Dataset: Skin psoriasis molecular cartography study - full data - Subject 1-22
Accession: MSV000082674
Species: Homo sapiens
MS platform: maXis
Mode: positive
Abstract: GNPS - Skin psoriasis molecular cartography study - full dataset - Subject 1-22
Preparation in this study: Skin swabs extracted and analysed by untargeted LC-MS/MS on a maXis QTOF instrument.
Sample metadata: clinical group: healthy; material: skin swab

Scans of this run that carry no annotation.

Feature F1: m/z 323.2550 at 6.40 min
137.112   127
153.125   120
169.044   99
243.997   73
264.276   40
321.239   96
323.258   999

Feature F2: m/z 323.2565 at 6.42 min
85.104   123
97.105   140
135.112   109
262.170   97
283.263   97
323.255   999

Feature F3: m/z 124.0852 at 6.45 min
83.932   71
107.057   69
124.088   999

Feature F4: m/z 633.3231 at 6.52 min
89.061   10
114.067   47
152.145   13
181.040   52
231.103   27
239.086   36
283.108   27
283.155   30
286.072   40
301.179   36
335.134   29
367.224   46
393.141   44
395.285   22
410.319   52
431.285   17
437.285   52
452.127   28
466.339   36
470.356   17
480.266   36
483.371   31
507.282   24
513.371   101
514.369   44
514.422   16
515.385   22
536.022   22
553.360   24
622.030   24
622.323   31
631.400   27
631.483   39
633.323   999

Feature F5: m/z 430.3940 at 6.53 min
311.294   708
312.298   154
430.390   999

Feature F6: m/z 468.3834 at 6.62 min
109.062   165
151.095   211
171.108   107
177.109   195
193.128   191
213.207   55
227.056   159
258.231   191
258.255   159
281.077   58
283.161   107
325.278   104
327.205   55
409.100   107
427.215   107
431.279   130
451.367   999
452.364   182
453.381   227
454.374   71

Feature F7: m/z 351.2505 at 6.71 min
149.094   370
173.137   518
192.116   488
238.022   385
266.874   370
309.114   215
331.178   399
331.304   999
335.263   192

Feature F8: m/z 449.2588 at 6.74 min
103.047   40
121.042   50
164.106   59
182.948   41
263.173   42
298.046   43
339.251   43
351.255   83
353.194   44
369.296   999
370.299   311
371.290   114
402.956   49
447.242   42
447.383   55
449.256   237

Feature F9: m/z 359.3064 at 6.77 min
96.085   354
109.097   291
119.087   354
121.097   486
149.130   999
164.152   208
165.163   458
177.163   298
178.153   201
189.165   735
206.194   472
219.203   375
239.175   347
257.221   312
258.144   506
299.280   437
311.000   284
311.237   340
311.856   236
317.302   347
318.263   381
343.282   312
349.710   125
357.286   243

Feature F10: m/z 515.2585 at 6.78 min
111.072   47
177.124   68
191.168   32
239.145   50
245.294   28
271.154   39
279.236   37
283.986   38
289.176   37
341.235   53
347.156   38
347.250   12
347.796   47
369.186   52
396.314   46
397.276   48
398.266   51
399.282   41
409.170   69
411.302   58
435.293   58
436.385   40
453.327   70
454.309   22
457.326   43
463.340   34
470.249   26
479.331   38
495.065   18
513.270   22
513.366   156
515.262   999

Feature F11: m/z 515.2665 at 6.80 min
151.116   110
211.153   64
239.152   72
241.151   60
245.073   48
285.275   50
311.303   51
369.220   122
392.298   48
397.197   90
417.369   44
417.837   76
435.364   101
435.888   35
436.076   14
436.312   17
436.371   50
436.764   35
458.375   37
499.387   80
513.352   218
515.261   999

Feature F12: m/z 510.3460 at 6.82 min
209.165   90
237.147   55
244.083   42
311.295   999
312.299   244
313.284   88
327.198   133
328.208   54
353.058   55
367.653   66
382.320   46
397.205   80
397.293   46
429.282   51
437.352   77
510.348   429

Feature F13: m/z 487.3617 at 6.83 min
105.067   34
123.040   54
137.091   70
151.101   29
177.117   69
195.125   66
196.248   13
210.120   47
217.196   75
319.983   58
340.258   36
386.155   24
408.350   51
424.167   42
445.183   30
485.173   42
487.355   999

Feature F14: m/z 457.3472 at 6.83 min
137.092   97
202.998   82
215.103   142
255.104   125
289.257   34
313.236   84
313.342   28
339.135   97
389.324   112
398.196   164
399.198   110
439.304   62
457.345   999

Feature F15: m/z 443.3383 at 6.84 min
172.935   99
195.112   128
311.292   999
312.278   50
334.228   107
335.214   60
339.155   87
340.318   52
397.196   70
400.248   149
441.226   99

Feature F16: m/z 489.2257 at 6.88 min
81.033   95
103.051   88
105.069   999
106.074   211
111.046   98
119.047   75
131.073   111
167.090   78
173.042   97
178.176   82
182.153   57
189.092   81
193.080   43
203.107   78
207.122   84
210.098   51
229.087   109
249.109   465
254.972   75
281.114   98
293.024   74
321.238   52
367.175   52
369.169   65
370.175   47
383.152   108
387.278   50
442.968   50
458.336   74
470.253   98
487.355   160
489.221   512

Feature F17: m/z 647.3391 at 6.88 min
118.083   21
158.065   18
218.001   9
265.102   12
285.217   9
285.295   22
299.151   17
309.292   26
363.264   22
371.220   13
374.258   9
411.310   13
439.339   12
451.117   13
465.254   11
497.237   15
497.313   11
511.199   18
523.361   13
527.390   120
527.435   8
528.376   24
528.426   11
529.399   16
545.373   18
567.371   32
567.405   25
571.397   12
593.414   20
595.428   16
639.827   18
643.408   20
644.001   17
644.333   14
644.808   12
647.344   999

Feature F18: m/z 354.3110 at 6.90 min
95.016   148
95.073   90
99.059   122
117.073   146
131.085   141
147.085   146
149.099   107
155.125   148
162.098   124
175.117   231
194.127   41
205.159   103
285.019   60
294.128   71
313.291   214
314.306   161
331.298   999
332.300   302
349.304   103

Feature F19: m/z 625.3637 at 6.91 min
226.978   46
227.928   46
267.944   43
269.938   48
351.956   52
416.976   50
540.013   56
545.402   999
546.404   236
547.407   62
622.033   480
623.035   351

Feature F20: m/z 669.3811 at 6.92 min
123.115   43
167.100   41
223.203   51
239.090   46
285.124   49
509.335   40
540.400   42
551.390   48
587.496   67
589.432   999
590.437   455
591.441   105
631.334   49
666.320   40

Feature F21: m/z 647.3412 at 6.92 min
133.088   29
141.090   16
177.107   36
221.070   16
239.090   24
250.221   13
255.218   13
265.162   13
275.232   19
283.110   14
293.200   20
309.133   23
311.159   13
333.181   14
335.187   20
347.250   18
348.904   13
371.230   21
407.324   11
411.323   12
439.337   10
461.349   12
465.269   12
479.335   16
527.387   65
528.398   48
529.401   14
567.459   29
568.382   15
568.459   22
578.494   15
595.429   13
625.453   11
645.425   15
645.511   18
647.343   999

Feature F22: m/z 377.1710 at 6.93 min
133.094   128
164.976   51
185.094   32
290.143   64
331.216   80
333.271   55
361.324   51
375.199   83
375.230   88
377.168   999

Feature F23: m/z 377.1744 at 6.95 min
92.016   124
135.115   468
166.085   262
195.120   999
251.040   255
255.131   124
295.153   276
343.202   186

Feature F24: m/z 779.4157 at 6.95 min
177.115   16
229.226   18
245.997   16
248.156   16
252.239   18
266.937   23
277.146   17
286.276   15
307.970   15
314.046   15
333.180   23
357.947   14
363.177   21
369.929   18
409.947   22
427.358   17
451.318   22
501.959   23
534.307   17
615.482   18
654.039   16
659.465   101
660.464   28
662.478   20
677.430   21
677.471   36
678.488   18
679.485   35
680.484   26
693.995   30
694.048   15
695.002   25
699.508   31
777.436   16
777.488   21
779.417   999

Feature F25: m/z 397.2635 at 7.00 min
107.069   999
135.116   100
137.026   64
157.099   62
159.119   41
187.027   261
188.028   95
262.260   77
317.301   91
317.354   74
378.332   53
395.239   63
395.276   47
395.370   160

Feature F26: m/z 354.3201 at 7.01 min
100.068   59
117.074   62
141.165   68
209.162   87
237.256   44
238.105   42
245.228   43
247.209   41
277.294   49
313.290   93
331.305   999
332.306   219
334.295   43
349.326   52
354.321   483

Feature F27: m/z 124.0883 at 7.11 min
124.044   142
124.086   999

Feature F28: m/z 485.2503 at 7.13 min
117.097   100
142.927   17
263.053   44
354.263   40
371.183   34
375.185   57
405.362   26
439.307   53
450.159   49
464.323   56
467.315   31
483.331   28
485.256   999

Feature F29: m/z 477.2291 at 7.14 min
150.088   129
178.112   126
187.086   142
225.047   102
231.197   137
251.047   601
251.078   175
252.062   115
269.058   35
279.037   115
279.061   306
280.069   129
307.082   121
307.111   183
308.112   59
309.096   137
331.074   166
363.173   370
365.177   172
371.145   107
383.326   234
390.181   81
399.310   177
415.272   56
415.339   115
417.175   132
419.206   89
420.232   193
457.380   142
475.291   263
475.327   231
477.224   999

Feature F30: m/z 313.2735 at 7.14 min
95.069   583
125.129   369
151.154   666
249.034   999
257.250   583
283.033   738
299.052   357
311.338   155
311.771   155

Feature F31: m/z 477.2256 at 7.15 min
95.084   139
97.096   128
196.979   73
201.093   79
251.049   612
251.083   86
279.070   491
283.169   376
284.190   161
287.116   75
307.114   154
308.107   81
331.202   152
349.041   130
363.161   328
363.195   95
389.179   68
401.239   40
419.229   141
420.238   163
433.331   121
459.283   125
475.291   301
475.342   106
477.225   999

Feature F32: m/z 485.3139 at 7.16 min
109.061   114
177.109   109
184.948   70
195.118   272
196.128   95
319.105   95
364.232   109
405.363   999
406.363   595
407.426   43
420.118   59
425.266   79
445.291   104
482.389   109

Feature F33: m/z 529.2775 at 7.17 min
163.050   21
177.110   71
219.134   45
227.040   55
230.130   54
337.307   44
351.028   48
354.273   51
356.301   66
385.237   50
405.299   46
409.299   45
409.335   46
449.320   37
467.372   50
471.312   34
511.381   22
527.329   37
527.452   29
529.276   999

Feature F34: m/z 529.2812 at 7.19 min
101.064   38
121.105   38
153.084   26
175.106   30
187.108   27
196.855   17
217.129   34
221.198   32
240.147   42
249.181   26
266.970   36
311.193   30
318.240   29
354.304   12
367.356   33
385.241   20
409.291   28
412.100   34
449.389   141
463.228   21
485.249   33
491.400   13
496.386   33
507.050   23
527.225   18
529.286   999

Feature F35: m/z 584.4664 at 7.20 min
125.061   48
126.026   74
133.087   136
153.089   54
169.099   33
177.111   32
178.192   30
181.084   59
202.047   44
210.051   51
239.129   30
239.157   63
255.130   50
267.124   33
283.172   36
309.280   44
313.281   26
329.304   64
353.257   42
371.232   109
380.332   35
409.265   36
410.287   28
502.134   39
523.422   36
529.278   79
533.243   42
545.295   31
563.472   22
567.454   314
568.353   32
568.451   156
569.456   36
569.491   48
582.359   35
584.472   999

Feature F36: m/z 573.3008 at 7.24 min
109.097   16
111.112   15
177.117   18
188.109   20
221.073   20
243.114   17
245.134   14
255.148   22
265.249   12
288.244   20
293.140   10
294.043   13
297.183   13
313.278   24
330.251   20
337.200   14
379.302   16
383.340   13
405.293   22
407.251   15
412.355   13
418.354   15
425.229   14
444.099   16
453.353   38
469.349   24
493.351   58
493.411   45
511.422   11
536.390   11
538.429   18
554.365   19
555.285   13
557.401   17
571.166   11
573.302   999

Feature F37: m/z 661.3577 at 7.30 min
113.134   14
117.089   8
149.071   7
169.100   9
177.105   8
177.147   9
189.097   7
195.057   10
195.091   7
215.085   9
221.131   18
237.067   7
239.086   25
265.102   15
283.175   9
299.288   6
308.259   7
309.193   15
313.166   8
331.174   9
343.319   7
371.224   16
405.287   7
442.319   6
451.126   7
497.383   8
519.267   6
541.415   65
542.411   23
543.404   12
557.405   18
570.660   6
581.384   13
581.466   23
590.741   7
661.355   999

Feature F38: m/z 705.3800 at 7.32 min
89.068   10
133.090   17
189.123   10
238.076   13
243.117   14
245.141   11
249.219   7
265.101   9
271.114   8
273.132   9
274.000   12
281.197   9
283.113   13
290.156   9
309.132   14
330.256   8
333.136   9
349.273   8
353.223   12
361.270   9
379.276   8
387.206   11
415.157   7
420.950   8
547.370   8
579.970   8
585.435   108
586.442   43
587.434   9
604.457   20
605.457   10
606.448   8
625.490   19
702.427   13
703.513   8
705.386   999

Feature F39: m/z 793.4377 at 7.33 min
133.084   13
192.116   21
209.081   19
224.145   14
237.074   14
239.155   12
263.120   15
265.179   25
273.134   18
302.186   16
310.294   13
315.176   19
333.235   12
336.878   12
366.152   14
407.383   12
437.263   15
486.352   18
505.258   12
598.485   13
607.388   15
613.326   16
613.406   24
617.336   21
660.879   13
673.322   16
673.504   67
674.495   54
675.479   22
691.496   31
692.490   18
694.527   12
713.545   45
789.604   12
791.515   23
793.436   999

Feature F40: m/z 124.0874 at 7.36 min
123.094   34
124.036   279
124.087   999
124.305   13
